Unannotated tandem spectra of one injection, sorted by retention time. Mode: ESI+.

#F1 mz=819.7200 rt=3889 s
  801.9495(238)
  760.0966(33)
  634.8024(115)
  356.2324(37)
  355.3226(33)
  186.1192(118)
  185.1718(269)
  184.1715(999)

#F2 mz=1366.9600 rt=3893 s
  1357.7438(355)
  1349.3502(949)
  1348.4685(692)
  1309.2277(468)
  1308.3845(453)
  1307.6838(523)
  1305.0741(325)
  1282.0916(999)
  1225.6633(547)
  1173.2214(455)
  1156.3475(312)
  1055.5150(297)
  967.4237(353)
  902.9666(423)
  871.2811(484)
  863.0519(341)
  828.7704(633)
  818.7428(693)
  804.1014(326)
  780.8110(378)
  764.9356(321)
  746.8225(411)
  742.9023(534)
  725.7275(362)
  624.5782(346)
  611.2050(342)
  559.8168(319)
  529.6736(393)

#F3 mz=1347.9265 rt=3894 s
  1339.5803(480)
  1331.8417(999)
  1330.5824(897)
  1317.4299(199)
  1289.5780(285)
  1276.1895(501)
  1190.5963(236)
  1187.9958(234)
  1172.5813(300)
  1083.1118(353)
  1068.4915(320)
  1050.2498(324)
  1034.4100(481)
  1030.1453(221)
  1025.1462(556)
  994.4860(282)
  959.1694(232)
  943.5587(195)
  839.2726(214)
  808.8080(200)
  772.7665(378)
  756.0410(252)
  746.9165(253)
  653.0372(215)
  542.5493(216)
  467.1185(215)
  402.4637(201)
  335.2871(209)

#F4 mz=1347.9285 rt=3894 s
  1330.3578(587)
  1329.5508(600)
  1315.4623(711)
  1312.2538(668)
  1291.1316(699)
  1288.4742(773)
  1244.6233(273)
  1236.2433(284)
  1235.3176(741)
  1228.7076(378)
  1138.8381(269)
  1057.1589(469)
  1006.1733(600)
  860.6506(747)
  825.7178(374)
  796.8141(999)
  789.9252(624)
  787.7726(326)
  786.8995(329)
  777.7568(310)
  772.3843(300)
  762.1049(272)
  751.5509(369)
  745.6726(331)
  743.9265(379)
  736.9516(595)
  645.6738(257)
  555.7767(435)

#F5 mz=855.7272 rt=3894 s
  838.9659(25)
  838.0315(349)
  837.2340(77)
  799.0461(23)
  798.1180(30)
  796.8733(242)
  795.9186(36)
  743.9034(184)
  742.9218(402)
  741.9591(62)
  715.5326(60)
  714.8979(999)
  713.9343(75)
  701.9248(20)
  700.9342(59)
  699.9835(25)
  630.8824(50)
  184.1695(495)

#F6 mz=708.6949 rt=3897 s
  653.5040(271)
  597.4424(999)
  555.3958(21)
  541.3792(269)
  527.3636(71)
  513.3484(95)
  499.3330(95)
  485.3173(125)
  471.3014(101)
  457.2856(86)
  443.2701(89)
  429.2542(81)
  415.2372(32)
  401.2229(47)
  387.2065(21)

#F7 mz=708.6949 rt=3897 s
  692.8917(22)
  691.8788(55)
  690.9238(42)
  654.4165(49)
  653.6814(999)
  597.6221(89)

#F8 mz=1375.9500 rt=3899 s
  1359.7853(318)
  1358.5955(382)
  1357.6951(319)
  1351.4963(124)
  1344.3636(192)
  1316.6500(168)
  1310.5609(229)
  1300.0100(126)
  1263.9341(999)
  1250.6945(158)
  1169.4003(167)
  1155.5428(229)
  1079.0403(119)
  1021.1227(122)
  937.8574(141)
  851.9579(335)
  826.8712(141)
  799.6440(168)
  773.9227(335)
  768.0383(457)
  764.7849(136)
  738.8469(163)
  731.7161(145)
  718.1970(199)
  634.7902(181)
  574.7929(153)
  548.7723(231)
  475.5808(170)

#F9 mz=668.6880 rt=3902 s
  668.6912(999)
  651.6382(742)
  650.6816(282)
  633.6339(240)
  623.6531(575)
  622.6494(341)
  609.6368(333)
  608.6337(260)
  595.6209(221)
  511.5270(193)
  497.5115(477)
  496.5087(470)
  483.4960(224)
  482.4931(245)
  468.4770(259)
  455.4641(423)
  454.4613(559)
  353.3968(419)
  352.3931(718)
  325.3655(257)
  324.3619(629)
  312.3257(222)
  301.2928(320)
  300.2896(473)
  283.2821(316)
  282.2790(561)
  265.2709(250)
  264.2684(332)

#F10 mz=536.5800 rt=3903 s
  519.8868(87)
  519.0334(999)
  517.7768(170)
  503.2874(170)
  438.6780(272)
  281.2343(85)

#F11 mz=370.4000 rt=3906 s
  342.9560(100)
  330.1722(125)
  329.1234(999)
  315.0734(228)
  311.2998(179)
  301.8781(92)
  301.2197(284)
  295.0900(247)
  284.7115(73)
  274.7963(84)
  258.2059(60)
  245.3101(259)
  237.2374(58)
  234.1334(174)
  195.1534(399)
  82.0777(62)

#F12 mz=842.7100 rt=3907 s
  826.0076(22)
  824.9854(335)
  824.2490(117)
  784.9725(36)
  783.9429(62)
  783.0073(74)
  765.9424(20)
  730.8997(23)
  702.4943(27)
  701.8346(690)
  658.9343(30)
  657.7885(999)
  185.0928(111)
  184.1079(828)

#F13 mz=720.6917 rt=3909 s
  702.6676(24)
  184.0729(999)
  123.1166(26)
  109.1009(33)

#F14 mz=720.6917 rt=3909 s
  705.9204(88)
  703.8904(423)
  702.9467(999)
  701.9758(345)
  692.8680(50)
  688.9072(93)
  687.9646(48)
  685.9691(197)
  684.9579(134)
  675.9854(59)
  664.8337(65)
  663.8407(68)
  662.8843(264)
  660.9517(81)
  644.8722(125)
  633.8213(123)
  606.9507(72)
  601.7986(73)
  593.6430(73)
  579.7471(147)
  577.5769(92)
  550.7449(78)
  549.7581(134)
  548.8783(52)
  534.7858(47)
  451.4683(89)
  450.4091(72)
  184.1135(320)

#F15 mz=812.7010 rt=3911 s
  756.6048(46)
  605.5470(42)
  423.3822(218)
  395.3535(21)
  390.2760(45)
  207.9975(184)
  184.0729(999)
  120.9658(31)
  95.0854(21)

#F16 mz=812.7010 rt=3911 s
  795.9828(42)
  794.9904(367)
  794.3473(73)
  781.0039(83)
  780.3827(28)
  777.1462(22)
  767.0994(22)
  763.8741(304)
  756.9529(236)
  753.9094(51)
  753.0074(35)
  739.0820(24)
  731.8477(283)
  725.7473(88)
  714.8566(37)
  671.9316(90)
  627.8347(97)
  605.7516(77)
  390.4206(999)
  208.1901(68)
  184.1663(191)

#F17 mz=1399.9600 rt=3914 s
  1382.7970(130)
  1341.5537(54)
  1303.7312(45)
  1288.6025(64)
  877.8184(94)
  853.7233(442)
  852.7444(797)
  851.7719(598)
  850.7136(495)
  849.7233(167)
  834.8126(49)
  825.7748(141)
  824.7649(656)
  823.7468(999)
  822.6710(408)
  821.6654(306)
  806.7710(50)
  798.8013(122)
  795.7422(53)
  579.7313(87)
  578.6774(398)
  577.7136(358)
  576.7950(185)
  575.8525(233)
  550.5944(80)
  549.6866(169)
  548.7571(284)
  547.7954(248)

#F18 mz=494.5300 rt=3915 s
  476.6570(999)
  450.6562(477)

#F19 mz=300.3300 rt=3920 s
  292.7158(245)
  244.2868(933)
  186.2008(999)
  170.1845(971)
  164.8839(517)
  114.1406(906)
  111.1133(899)

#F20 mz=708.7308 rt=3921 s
  691.8898(333)
  690.9303(369)
  690.0293(87)
  673.9078(83)
  673.0437(33)
  663.8435(100)
  662.0009(41)
  660.8777(103)
  654.7197(22)
  653.7416(473)
  652.8600(98)
  651.7653(45)
  650.9331(999)
  645.9631(58)
  621.8146(41)
  597.7861(51)
  582.6603(45)
  547.7524(307)
  534.8459(23)
  521.7466(21)
  519.6579(107)
  507.7188(86)
  506.7977(34)
  493.6793(51)
  491.5971(80)
  465.6880(147)
  437.5277(353)
  411.4841(67)

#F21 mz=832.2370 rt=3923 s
  489.0552(23)
  429.0879(67)
  418.9946(61)
  415.0357(223)
  400.9839(80)
  359.0278(277)
  355.0692(999)
  344.9757(103)
  341.0170(131)
  299.0611(523)
  295.1020(21)
  285.0090(248)
  281.0506(278)
  239.0944(248)
  225.0425(213)
  221.0838(375)
  185.0767(27)
  184.0730(192)
  167.0551(107)
  149.0446(321)

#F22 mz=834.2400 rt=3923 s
  417.0341(182)
  416.0369(105)
  415.0350(146)
  361.0250(180)
  360.0283(146)
  359.0277(270)
  357.0663(692)
  356.0691(522)
  355.0688(999)
  344.9741(103)
  341.0154(119)
  301.0577(244)
  300.0612(249)
  299.0610(620)
  287.0065(127)
  286.0088(102)
  285.0086(330)
  283.0473(131)
  282.0518(130)
  281.0504(327)
  239.0941(370)
  225.0423(275)
  223.0797(98)
  222.0839(137)
  221.0837(510)
  184.0728(206)
  167.0549(223)
  149.0444(559)

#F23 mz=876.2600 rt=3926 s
  859.9872(329)
  859.2388(500)
  858.3088(999)
  851.8463(174)
  849.1267(130)
  842.1154(123)
  830.1523(179)
  825.1235(153)
  820.8861(233)
  817.8430(167)
  817.0538(301)
  815.9855(112)
  812.9856(114)
  804.0994(193)
  800.8411(230)
  772.9302(135)
  762.9435(138)
  692.0029(119)
  690.9214(797)
  689.9109(124)
  609.7824(117)
  605.8706(120)
  601.8782(145)
  592.7914(177)
  555.9023(166)
  547.7451(139)
  522.6508(116)
  450.8419(188)

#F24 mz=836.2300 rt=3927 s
  819.2935(163)
  818.3175(57)
  793.9238(60)
  792.9386(231)
  779.9104(79)
  776.9246(73)
  734.9781(49)
  580.4246(57)
  579.4095(55)
  507.2818(140)
  506.3114(91)
  505.2580(173)
  432.3229(59)
  431.3628(136)
  430.3628(69)
  359.2159(320)
  358.2119(410)
  357.2112(999)
  356.2285(543)
  355.2216(484)
  343.2232(52)
  284.1228(63)
  283.1848(244)
  282.2033(125)
  281.1957(170)
  269.1176(88)
  267.1720(68)
  221.1684(48)

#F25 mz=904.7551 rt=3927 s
  888.1124(356)
  887.0896(999)
  886.1729(350)
  872.9619(57)
  871.0914(65)
  870.0284(905)
  869.0916(179)
  853.9270(643)
  851.9845(292)
  848.0537(59)
  847.0566(86)
  845.9742(68)
  842.0867(126)
  786.9601(61)
  769.9939(87)
  755.9377(58)
  631.7371(211)
  617.6940(56)
  615.8628(87)
  613.7377(137)
  605.7639(218)
  603.8740(82)
  587.7232(95)
  577.7066(167)
  575.8059(339)
  566.6752(58)
  549.7882(87)
  196.2004(69)

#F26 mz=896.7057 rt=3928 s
  880.0159(70)
  879.1027(399)
  878.1278(383)
  861.1211(41)
  850.1147(42)
  839.9991(50)
  839.0255(57)
  838.1259(69)
  836.9363(72)
  809.8947(88)
  798.8527(36)
  784.9655(174)
  783.9528(231)
  782.7898(58)
  711.9287(256)
  689.9056(47)
  632.7513(36)
  629.9188(40)
  615.7477(45)
  614.7084(120)
  613.7186(191)
  612.6978(65)
  526.7596(200)
  525.8599(182)
  524.8852(108)
  501.6943(37)
  475.5533(61)
  184.1981(999)

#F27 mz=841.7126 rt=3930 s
  824.9041(25)
  823.9907(601)
  823.0881(75)
  785.7404(26)
  784.0074(34)
  782.9181(124)
  781.8971(79)
  764.8113(23)
  729.8787(70)
  728.9559(34)
  700.8484(45)
  656.8208(84)
  184.1706(999)

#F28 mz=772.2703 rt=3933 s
  369.1209(151)
  359.0275(23)
  355.0688(121)
  313.1134(61)
  299.0611(496)
  295.1024(318)
  285.0088(36)
  281.0505(285)
  239.0943(646)
  227.0213(46)
  225.0424(802)
  221.0838(999)
  209.0110(37)
  207.0309(26)
  184.0730(149)
  167.0551(208)
  149.0446(569)

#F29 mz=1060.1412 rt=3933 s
  1001.9535(23)
  659.3883(24)
  637.1495(22)
  550.5895(31)
  538.5757(36)
  537.5731(40)
  536.5745(999)
  524.5747(943)
  510.5586(32)
  472.3334(100)
  471.3314(63)
  431.3035(130)
  400.6718(23)
  300.3202(30)
  277.7683(22)
  275.9721(21)
  270.1561(24)
  231.7538(22)
  129.0827(22)

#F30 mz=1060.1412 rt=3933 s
  1042.2302(52)
  721.8726(28)
  604.8657(21)
  550.8998(46)
  537.8717(24)
  536.8041(985)
  525.8745(22)
  524.8002(999)
  475.5319(21)
  473.6703(82)

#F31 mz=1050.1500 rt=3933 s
  527.5866(60)
  526.5831(579)
  525.5795(999)
  524.5762(472)
  296.3308(25)
  268.2997(26)

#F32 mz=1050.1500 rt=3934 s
  526.6926(411)
  525.7916(999)
  525.1178(880)

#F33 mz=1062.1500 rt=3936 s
  1056.2067(35)
  1011.9252(31)
  902.3825(34)
  763.9349(32)
  706.9113(32)
  552.6088(64)
  540.9618(35)
  538.5919(615)
  537.5797(330)
  536.5747(125)
  526.5791(168)
  525.5782(317)
  524.5748(999)
  510.5586(47)
  475.3301(38)
  466.1690(28)
  461.2730(28)
  459.3291(73)
  369.7719(29)
  345.7674(35)
  332.3328(54)
  300.3243(80)
  285.6965(34)
  282.3130(37)
  272.2921(63)
  257.1917(28)
  161.8049(30)
  133.1435(33)

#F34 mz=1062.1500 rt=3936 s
  1044.2017(82)
  1030.1969(187)
  821.9968(35)
  557.7069(43)
  552.7928(74)
  539.7688(23)
  538.7993(999)
  537.8165(327)
  536.8084(158)
  526.7838(145)
  525.7682(338)
  524.7571(820)
  510.8293(37)
  505.7036(81)
  473.4642(24)

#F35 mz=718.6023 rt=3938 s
  700.7143(27)
  577.5180(97)
  524.5753(999)
  506.5648(28)
  296.3323(32)
  268.3003(32)
  184.0729(647)
  140.1432(110)
  138.1271(44)
  137.1322(22)
  123.1163(36)
  121.1007(23)
  109.1011(36)
  97.1013(28)
  95.0854(36)

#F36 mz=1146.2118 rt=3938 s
  873.3365(51)
  810.6104(55)
  795.6098(58)
  727.9560(62)
  720.7376(52)
  622.6484(999)
  595.1177(53)
  524.5751(468)
  511.1766(48)
  499.6528(54)
  467.8807(58)
  462.4572(51)
  454.0643(54)
  423.7435(48)
  323.3297(247)
  285.9786(59)
  284.9201(51)
  267.2668(156)
  238.0823(47)
  220.7451(44)
  170.9353(54)
  166.8404(55)
  148.1440(65)
  94.9725(54)

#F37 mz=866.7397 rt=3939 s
  860.5127(53)
  835.2161(55)
  807.6512(157)
  683.6551(255)
  681.5806(145)
  659.5969(211)
  525.5794(999)
  524.5746(550)
  453.2837(60)
  264.2693(62)
  228.8042(47)
  219.7563(50)
  207.9976(954)
  184.0728(959)
  146.9817(222)
  120.9660(162)
  106.0758(51)
  91.1223(50)

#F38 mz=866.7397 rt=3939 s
  849.6699(62)
  848.9094(999)
  834.9690(25)
  832.8646(33)
  832.0023(22)
  821.0089(28)
  820.0139(22)
  810.9587(21)
  808.9592(54)
  807.8500(439)
  806.9076(112)
  793.2748(21)
  779.8633(81)
  768.8367(30)
  758.0153(27)
  725.9423(56)
  711.7906(25)
  704.9580(30)
  686.8624(123)
  683.9028(38)
  681.7559(72)
  659.8466(72)
  525.7523(549)
  524.7269(961)
  497.7057(39)
  496.7386(40)
  342.4257(33)
  208.0653(24)

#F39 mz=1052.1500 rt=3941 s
  528.5879(147)
  527.5851(621)
  526.5822(999)
  525.5789(653)
  524.5747(159)

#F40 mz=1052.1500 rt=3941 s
  528.7509(136)
  527.7496(595)
  526.7609(999)
  525.8006(773)
  524.8217(212)

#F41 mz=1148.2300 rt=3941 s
  1101.6838(70)
  1084.5599(64)
  1080.1567(69)
  991.1955(64)
  924.1228(75)
  874.2087(83)
  868.8622(62)
  854.8121(82)
  795.6458(63)
  751.6105(63)
  624.6620(999)
  623.6539(239)
  622.6484(151)
  525.5838(127)
  524.5762(356)
  524.0051(64)
  520.4913(62)
  452.8769(67)
  323.3289(95)
  280.0076(63)
  264.2679(90)
  236.8162(73)
  132.1254(57)
  122.0958(70)

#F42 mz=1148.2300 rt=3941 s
  625.6625(27)
  624.8929(999)
  623.9084(408)
  622.9226(179)
  525.7682(22)
  524.7755(94)

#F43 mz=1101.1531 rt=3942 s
  1085.4583(48)
  1084.3280(162)
  1070.1711(66)
  1044.2572(29)
  1042.6003(43)
  1041.8402(33)
  994.1672(33)
  796.1074(28)
  763.8953(29)
  648.8617(28)
  588.0671(26)
  579.7388(38)
  578.8586(999)
  577.9081(31)
  577.0024(28)
  552.8320(31)
  541.7873(56)
  540.7330(69)
  527.6368(62)
  526.7180(30)
  525.6278(65)
  524.7872(346)
  515.8872(55)
  514.5326(29)
  501.7033(41)
  499.6041(96)
  489.5119(58)
  473.6520(74)

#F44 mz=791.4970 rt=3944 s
  774.7321(97)
  773.9741(153)
  772.8621(65)
  735.8612(90)
  606.7855(999)
  605.7438(169)
  536.8564(23)
  322.1297(83)
  185.1089(29)
  184.1396(55)

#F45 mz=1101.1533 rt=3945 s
  1084.3809(130)
  1083.3127(999)
  1069.2860(62)
  1066.1630(85)
  1041.1788(83)
  1037.1643(70)
  909.0947(95)
  833.0383(64)
  817.5216(112)
  762.8752(65)
  599.3533(77)
  577.8726(353)
  576.7909(371)
  550.9962(105)
  541.5980(84)
  540.6748(422)
  539.5488(65)
  538.6202(76)
  527.6615(95)
  526.7064(224)
  525.8472(470)
  524.7994(549)
  516.5981(98)
  515.6871(76)
  514.5426(76)
  489.7328(85)
  472.4766(244)
  471.4892(342)

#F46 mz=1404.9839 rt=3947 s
  1388.0205(524)
  1387.1875(999)
  1354.7546(197)
  1331.5276(415)
  1317.3536(243)
  1285.3138(446)
  1264.5564(172)
  1259.3173(146)
  1202.1062(149)
  1201.2942(491)
  1095.1227(125)
  1041.2473(206)
  970.1488(123)
  924.6492(220)
  881.2277(342)
  844.9490(122)
  829.4598(133)
  818.0612(548)
  816.9186(222)
  803.8387(400)
  802.7086(297)
  800.8766(435)
  714.0210(132)
  704.0100(141)
  684.2355(168)
  591.1855(222)
  525.4785(127)
  517.6987(437)

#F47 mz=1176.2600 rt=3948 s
  1147.5558(40)
  1092.1350(34)
  1092.0139(34)
  1020.8547(40)
  973.6281(42)
  811.5745(37)
  669.5488(39)
  652.6957(999)
  626.1150(38)
  581.2787(38)
  563.9498(38)
  524.5734(593)
  494.7974(38)
  384.7346(38)
  296.3307(49)
  292.2991(230)
  268.2986(90)
  265.2709(60)
  264.2675(212)
  226.8500(37)
  155.1710(36)
  148.8590(33)
  122.8900(34)
  117.0979(35)
  104.8733(38)

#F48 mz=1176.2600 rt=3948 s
  689.9515(37)
  671.9848(29)
  653.9579(24)
  652.9072(999)
  651.9685(135)
  650.8908(58)
  620.9071(40)
  524.7670(152)

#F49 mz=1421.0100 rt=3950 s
  1420.9993(119)
  1055.2888(123)
  900.8450(105)
  899.7784(107)
  898.0260(340)
  896.9968(483)
  872.7904(649)
  871.7704(465)
  855.9865(129)
  854.8107(272)
  853.7195(480)
  849.9686(114)
  848.7581(191)
  847.7844(514)
  846.7542(999)
  845.8497(476)
  844.6322(123)
  843.7339(116)
  828.7238(562)
  827.7554(621)
  824.7941(120)
  821.6960(194)
  805.6239(131)
  602.5640(123)
  576.7577(236)
  575.7907(167)
  573.6768(192)
  549.7354(280)

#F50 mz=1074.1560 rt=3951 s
  550.5903(999)
  549.5784(161)
  548.5760(85)
  526.5822(63)
  525.5786(130)
  524.5750(905)
  445.3177(33)
  300.3252(88)
  296.3307(34)
  294.3145(21)

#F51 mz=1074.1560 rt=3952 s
  1056.1974(45)
  551.4565(58)
  550.8039(999)
  549.8423(227)
  548.8407(153)
  526.8259(45)
  525.7891(210)
  524.7983(837)
  445.4817(23)

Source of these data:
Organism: Homo sapiens
Acquired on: LTQ Orbitrap Velos
Preparation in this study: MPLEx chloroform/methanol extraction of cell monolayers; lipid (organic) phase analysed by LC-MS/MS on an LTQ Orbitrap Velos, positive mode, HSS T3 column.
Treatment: mock infection
Material: primary human airway epithelial cells
Method: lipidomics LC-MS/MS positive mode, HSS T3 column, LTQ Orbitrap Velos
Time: 12 h
Dataset: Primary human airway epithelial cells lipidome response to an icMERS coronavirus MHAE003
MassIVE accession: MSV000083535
